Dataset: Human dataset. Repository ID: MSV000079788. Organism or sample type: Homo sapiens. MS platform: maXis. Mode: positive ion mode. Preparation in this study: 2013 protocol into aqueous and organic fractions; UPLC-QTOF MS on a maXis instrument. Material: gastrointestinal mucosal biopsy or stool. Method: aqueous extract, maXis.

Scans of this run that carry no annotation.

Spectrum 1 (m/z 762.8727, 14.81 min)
VERY STRONG [50-100%] | 759.8474,467.3239,467.2950,409.2779,759.5208,496.3381,467.8015,760.5250,554.3735,722.4868,268.8147,313.2001
STRONG [15-50%] | 226.9508,473.2712,438.2810,746.0801,497.3613,707.2063,744.2709,526.8532,677.4555,90.9768,408.7522,707.1625,447.2909,342.7123,761.1957,264.1804

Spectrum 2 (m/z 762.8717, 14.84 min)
VERY STRONG [50-100%] | 496.3261,554.3661,467.3036,467.8033,447.2913,745.1944,351.2235,525.3521,621.4154,744.8413,409.2641,438.2862,215.1390,117.0850,759.8712,679.4482,505.3428,496.8386,409.7572,706.1356,448.2954,760.1876,612.4257
STRONG [15-50%] | 302.2035,186.1271,425.2581,613.9139,622.4248

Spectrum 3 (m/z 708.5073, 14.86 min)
VERY STRONG [50-100%] | 706.1444,706.4774,495.2643
STRONG [15-50%] | 663.4498,664.4534,607.3883,706.8125,551.3242,496.2664,705.4817,608.3823,439.1990,665.4653,497.2473,552.3265,216.9269
MEDIUM [4-15%] | 486.2829,607.5932,572.7000,705.8184,416.9266,545.3627,562.2935,107.9662,474.3018,541.3175,685.4265,201.9466

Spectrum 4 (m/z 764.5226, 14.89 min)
VERY STRONG [50-100%] | 764.5198
MEDIUM [4-15%] | 467.3150,496.3298,322.2046,447.3007,691.4577,438.2852,226.9486,525.3498,248.1661,554.3846,467.8184,680.4650,745.1758,621.4290,706.1304,740.8296,706.4764,761.9872,738.5057,725.2546,496.8356,582.3947,734.8261,762.7297
WEAK [0-4%] | 220.9732

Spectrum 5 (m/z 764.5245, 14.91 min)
VERY STRONG [50-100%] | 764.5227
MEDIUM [4-15%] | 409.2627,762.7853,679.4606,186.1221,496.3401,621.4105,525.8580,429.2867,525.3445,467.3079,389.2578,342.2151,555.3734,438.2861,371.2446,475.3083,447.2839,759.8035,761.7714,750.2336,720.9738,762.2476
WEAK [0-4%] | 263.0592,380.7403,244.1629,612.4108,563.3644

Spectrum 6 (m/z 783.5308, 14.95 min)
VERY STRONG [50-100%] | 783.5322
STRONG [15-50%] | 169.1104,467.3027,764.1863,764.8287,764.8632,764.5358,342.2301,409.2553,101.0959,555.3456,779.8580,115.0765,681.1461,554.8679,747.2390,281.8771,745.8524,467.7933,634.4338,747.5165,313.2056,505.3186,206.1458,603.4120,175.0337,380.7402,456.9366

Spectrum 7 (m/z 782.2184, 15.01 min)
VERY STRONG [50-100%] | 438.2890,779.2272,764.5085
STRONG [15-50%] | 726.1677,734.2397,186.1369,779.8652,671.5144,352.7924,496.3299,679.4497,731.4758,525.3423,780.2107,410.2775,497.3087,400.2574,409.2340,345.0563,754.5253,178.1201,670.4576,766.2364,756.4508,195.7979,215.1332,351.2273,780.0875

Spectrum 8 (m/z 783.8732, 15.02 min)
VERY STRONG [50-100%] | 783.8682
STRONG [15-50%] | 409.2596
MEDIUM [4-15%] | 764.5303,725.8226,352.7989,467.8108,726.1622,525.3431,409.7778,554.3428,478.8997,765.7629,497.8371,186.1179,496.8251,273.1870,358.8705,437.2939,247.8250,389.2440,115.0738,583.8984,764.1951,438.7680,438.7896,584.4149,739.7778,371.2281

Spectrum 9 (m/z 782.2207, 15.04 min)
VERY STRONG [50-100%] | 612.4166,496.3308,467.8180,554.3826,467.3144,525.3610,778.5286,117.0916,351.2242,247.8250,439.7903,438.2941,235.1673,621.4303,368.2509,779.5460,739.9943,267.1719,764.5792
STRONG [15-50%] | 284.9695,485.3409,583.9003,743.2462,642.9393,186.1258,291.2122,438.8158,215.1547

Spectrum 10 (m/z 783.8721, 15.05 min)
VERY STRONG [50-100%] | 783.8728
MEDIUM [4-15%] | 525.3403,496.8365,563.3723,438.2935,496.3296,757.9968,760.4965,161.0234,725.8237,726.5060,739.7419,739.0045,302.1991,352.3293,403.2696,414.9065,574.3793,461.2740,759.5308,341.2078,351.2357,352.2173,740.2656,186.1262,255.1472,347.2375,371.2480

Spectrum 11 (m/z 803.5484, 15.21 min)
VERY STRONG [50-100%] | 803.5479
STRONG [15-50%] | 783.8596,784.1946,447.2929,780.2151,784.5393,449.2099,409.2661,437.2795,597.0053,342.7200,186.1287,491.0836,794.1635,299.9438,725.8348,754.4813,783.6823,277.0629,381.2492,613.8898,612.4434,708.8843,438.7973,554.8721,783.5408,286.9755,380.7364

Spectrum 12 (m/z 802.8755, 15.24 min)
VERY STRONG [50-100%] | 802.8768
STRONG [15-50%] | 226.9513,783.5417,438.2892,429.2820,554.3663,267.8391,738.5388,172.9207,783.8675,432.2726,467.8238,687.4042,313.1883,687.4825,765.2827,784.8810,132.9925,505.3252,634.0483,185.1174,641.4314,784.7640,642.4297,759.9802,799.2252,244.1698,467.3134

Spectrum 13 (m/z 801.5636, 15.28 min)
VERY STRONG [50-100%] | 226.9559,238.8593,554.3578,389.2478,670.9559,641.4363,799.5471,248.1604,798.2188,433.0094,525.3315,496.8190,745.1769,257.0133,798.5862,447.2962,788.0120,797.4706,256.9303,783.8832,228.9855,525.8312,757.9897,799.1463,739.5125,797.9990,467.8236,787.2635

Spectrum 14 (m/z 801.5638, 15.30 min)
VERY STRONG [50-100%] | 798.5206,409.2671,451.7407,115.0823,525.8500,754.2856,447.2849,438.2812,746.1831,453.2987,771.4854,661.4398,758.5222,574.3795,324.9048,448.9996,380.2517,767.7916,784.1905,184.8875,302.9435,749.3433,798.2866,232.9084,467.3135,632.4562
STRONG [15-50%] | 409.7541,777.9109

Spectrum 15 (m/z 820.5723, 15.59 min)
VERY STRONG [50-100%] | 158.9719,740.0928,584.4013,351.2471,583.3962,764.8445,437.7649,524.3316,554.3721,798.5737,496.3069,496.8347,788.0355,404.0856,233.1789,779.9720,215.1667,311.0052,303.1653,764.2006,600.3908,612.9150,632.4615,641.4675,657.0507,313.1534,411.0161,641.9262

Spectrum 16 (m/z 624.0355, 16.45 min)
VERY STRONG [50-100%] | 622.0291
MEDIUM [4-15%] | 540.0046,477.9891,558.0164,475.9909
WEAK [0-4%] | 455.9868,413.9781,624.0324,393.9713,351.9644,541.0051,415.9745,331.9526,289.9442,373.9582,353.9573,559.0144,269.9395,168.0028,186.9616

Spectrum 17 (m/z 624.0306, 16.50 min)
VERY STRONG [50-100%] | 622.0280
MEDIUM [4-15%] | 540.0040,558.0142
WEAK [0-4%] | 393.9717,477.9885,475.9933,415.9706,624.0349,541.0085,455.9846,413.9781,331.9502,269.9340,478.9901,287.9475,457.9848

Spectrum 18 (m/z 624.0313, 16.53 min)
VERY STRONG [50-100%] | 622.0283
MEDIUM [4-15%] | 540.0048,477.9889,558.0153
WEAK [0-4%] | 624.0346,455.9889,475.9936,393.9717,413.9771,415.9740,331.9558,541.0081,351.9619,478.9868,373.9626,289.9423,269.9361,291.9382

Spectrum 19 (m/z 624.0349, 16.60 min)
VERY STRONG [50-100%] | 622.0282
MEDIUM [4-15%] | 540.0060,477.9900,558.0168
WEAK [0-4%] | 393.9706,624.0351,413.9765,475.9945,455.9859,415.9738,541.0075,331.9527,353.9569

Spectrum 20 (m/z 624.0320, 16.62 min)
VERY STRONG [50-100%] | 622.0287
STRONG [15-50%] | 540.0057
MEDIUM [4-15%] | 477.9893,558.0151
WEAK [0-4%] | 475.9922,393.9726,455.9869,624.0366,413.9777,415.9702,541.0067,331.9539,351.9581,353.9561,333.9502,287.9473,269.9387,457.9834,289.9425,559.0152

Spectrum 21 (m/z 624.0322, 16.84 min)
VERY STRONG [50-100%] | 622.0280
MEDIUM [4-15%] | 540.0051,477.9872,558.0145
WEAK [0-4%] | 475.9915,455.9869,393.9684,413.9773,415.9729,331.9525,624.0273,351.9613,541.0109,289.9418

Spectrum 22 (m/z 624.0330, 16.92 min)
VERY STRONG [50-100%] | 622.0280
MEDIUM [4-15%] | 540.0048,477.9883,558.0136
WEAK [0-4%] | 393.9719,475.9924,624.0302,455.9861,331.9518,413.9755,541.0087,415.9732,457.9843,351.9609

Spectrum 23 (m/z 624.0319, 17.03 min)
VERY STRONG [50-100%] | 622.0306
MEDIUM [4-15%] | 540.0076,477.9890,558.0189
WEAK [0-4%] | 393.9713,455.9866,475.9932,415.9722,413.9772,624.0370,541.0089,331.9562,351.9610,291.9428,395.9672
